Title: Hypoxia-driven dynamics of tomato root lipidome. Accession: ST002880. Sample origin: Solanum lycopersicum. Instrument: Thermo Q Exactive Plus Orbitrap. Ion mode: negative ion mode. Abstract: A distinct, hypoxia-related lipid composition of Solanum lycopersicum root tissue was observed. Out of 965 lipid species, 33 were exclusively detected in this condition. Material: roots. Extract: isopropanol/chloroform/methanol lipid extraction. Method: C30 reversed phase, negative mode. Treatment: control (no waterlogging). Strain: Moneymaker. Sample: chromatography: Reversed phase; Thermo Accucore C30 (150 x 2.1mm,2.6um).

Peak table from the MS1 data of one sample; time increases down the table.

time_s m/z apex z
845 130.9276 9.3e4 -
846 113.9248 2.3e5 -
846 200.8580 7.4e4 -
846 156.9799 3.6e5 1
846 113.0228 1.9e5 -
846 138.0183 1.2e5 -
846 686.4845 1.1e5 -
847 131.0336 8.9e4 -
848 149.9356 3.0e5 -
848 130.9276 8.2e4 -
848 112.9458 1.2e5 -
850 116.9195 3.6e5 -
850 113.9874 3.9e5 -
852 134.8933 2.2e5 -
852 103.0385 1.1e5 -
853 116.9195 3.6e5 -
853 156.9798 2.4e5 -
854 735.5180 4.6e5 1
854 113.0229 1.5e5 -
854 136.8903 7.2e4 -
858 955.6621 9.6e4 1
858 146.9221 9.3e4 -
858 116.9196 3.4e5 -
859 113.9874 3.5e5 -
859 567.3818 1.8e5 1
859 954.6589 1.6e5 -
859 112.9803 1.3e5 -
859 134.8933 1.7e5 -
860 703.5110 2.0e5 1
860 778.5600 8.9e4 1
860 766.5388 6.0e4 1
860 773.5335 1.3e5 1
862 702.5077 4.0e5 -
862 158.9896 8.0e4 -
862 113.9874 5.0e5 -
862 258.9005 2.1e5 -
862 113.0226 1.8e5 -
862 117.9176 1.5e5 -
863 113.9248 2.3e5 -
863 112.9802 1.7e5 -
863 213.9100 8.5e4 1
863 937.6105 6.0e4 1
865 113.9874 4.8e5 -
865 158.9896 1.0e5 -
866 754.5389 3.4e5 1
866 112.9802 1.6e5 -
866 112.9457 1.5e5 -
866 113.0237 1.3e5 -
867 761.5336 1.7e5 1
867 121.0280 1.3e5 -
868 411.3842 2.7e5 -
868 113.0225 1.9e5 -
868 867.5451 7.9e4 1
869 842.5913 1.4e5 -
869 158.9897 9.8e4 -
869 523.3557 7.4e4 -
870 113.9874 5.1e5 -
870 431.3527 2.0e5 1
870 602.3465 8.5e4 -
870 412.3876 6.8e4 -
871 603.3398 1.6e5 -
871 715.3361 7.5e4 -
872 601.3430 2.3e5 -
872 843.5948 6.0e4 1
872 112.9448 1.5e5 -
872 604.3431 6.3e4 -
873 113.0242 6.6e4 -
873 806.5822 3.1e5 1
873 248.9601 3.0e5 -
876 113.0228 1.8e5 -
878 113.9874 4.8e5 -
878 825.5732 2.1e5 1
878 963.6257 2.1e5 1
878 112.9803 1.6e5 -
879 588.4711 1.6e5 -
879 116.9196 3.9e5 -
879 113.9248 1.9e5 -
879 113.0234 1.7e5 -
880 112.9443 1.2e5 -
881 113.0226 1.9e5 -
881 117.9176 1.3e5 -
882 587.4678 4.2e5 -
882 131.9143 1.0e5 -
882 701.4605 6.1e4 1
882 112.9454 1.6e5 -
882 112.9802 2.0e5 -
882 112.9802 1.6e5 -
884 149.9356 3.4e5 -
884 103.0385 1.2e5 -
885 579.2988 7.5e4 -
885 389.3775 6.4e4 -
886 479.3738 2.3e5 1
886 134.8933 1.1e5 -
886 800.5435 6.7e4 1
886 595.3558 6.5e4 -
886 496.3644 6.1e4 1
886 156.9798 3.2e5 -
886 142.9277 2.5e5 -
886 127.0386 6.2e4 -
887 113.0233 1.9e5 -
887 341.8571 6.1e4 -
887 113.9874 5.1e5 -
888 113.9248 3.0e5 -
888 112.9454 1.6e5 -
888 989.6412 1.0e5 1
888 342.8547 7.0e4 -
890 142.9277 2.4e5 -
891 117.9176 2.2e5 -
892 690.5075 7.7e4 1
892 812.5445 3.5e5 1
892 113.9248 3.1e5 -
892 113.0231 1.9e5 -
892 218.8772 9.6e4 -
893 159.9777 2.9e5 -
893 145.9300 1.5e5 -
893 130.9276 1.5e5 -
893 221.8782 1.0e5 -
893 303.8983 8.9e4 1
893 145.9255 7.5e4 -
894 146.9206 1.4e5 -
894 213.9100 1.4e5 1
894 131.9143 1.3e5 -
894 118.9351 8.4e4 -
894 136.8903 7.5e4 -
894 210.9157 7.5e4 -
895 117.9272 4.6e5 -
895 336.8555 7.4e4 -
895 133.9222 2.9e5 1
896 219.8780 1.6e5 -
896 259.9005 1.1e5 -
896 160.9343 7.3e4 -
896 334.8545 6.5e4 -
896 258.9005 4.5e5 -
896 113.9248 3.6e5 -
896 222.8776 2.5e5 -
896 134.8933 2.2e5 -
896 114.9326 2.1e5 -
896 220.8768 1.8e5 -
896 112.9804 1.6e5 -
896 216.8789 1.5e5 -
896 113.0222 1.5e5 -
896 224.8797 1.2e5 -
897 156.9799 4.6e5 -
897 142.9277 3.2e5 -
897 160.9727 2.4e5 -
897 101.9322 2.0e5 -
897 749.5337 1.7e5 1
897 160.9172 1.7e5 -
897 200.8581 1.7e5 -
897 199.8502 6.5e4 -
897 333.8558 6.1e4 -
897 160.8915 6.1e4 -
898 134.9205 8.6e4 -
898 162.8922 7.6e4 -
898 117.9176 1.7e5 -
899 113.9874 4.9e5 -
899 160.9781 9.0e4 -
900 158.9897 1.0e5 -
900 112.9450 1.6e5 -
901 113.9874 5.2e5 -
902 116.9195 3.8e5 -
902 112.9803 1.6e5 -
902 112.9455 1.6e5 -
903 792.5759 1.4e5 1
903 754.5390 8.1e4 1
904 112.9802 1.5e5 -
905 116.9196 2.6e5 -
905 113.0229 1.9e5 -
906 717.5268 3.9e5 1
906 742.5392 2.6e5 1
908 239.0593 1.2e5 -
908 165.0398 7.3e4 -
910 112.9799 1.4e5 -
911 113.9874 4.6e5 -
911 856.6069 2.0e5 1
911 112.9456 1.4e5 -
911 113.0238 1.2e5 -
911 814.5598 8.7e4 1
911 652.5132 6.1e4 -
912 583.4728 6.1e4 -
913 989.6413 1.9e5 1
914 813.5744 1.4e5 -
914 112.9802 1.4e5 -
914 112.9447 1.6e5 -
915 116.9196 4.0e5 -
917 112.9460 1.4e5 -
917 180.9722 8.5e4 -
918 113.0228 1.8e5 -
918 158.9895 9.4e4 -
919 127.0386 6.2e4 -
921 112.9450 1.3e5 -
922 113.9248 2.8e5 -
922 341.8570 1.1e5 -
923 197.9623 1.1e5 -
923 261.9139 9.5e4 -
923 112.9804 1.5e5 -
924 294.9500 1.1e5 -
924 280.8980 6.8e4 -
924 113.0235 1.5e5 -
924 342.8547 1.3e5 -
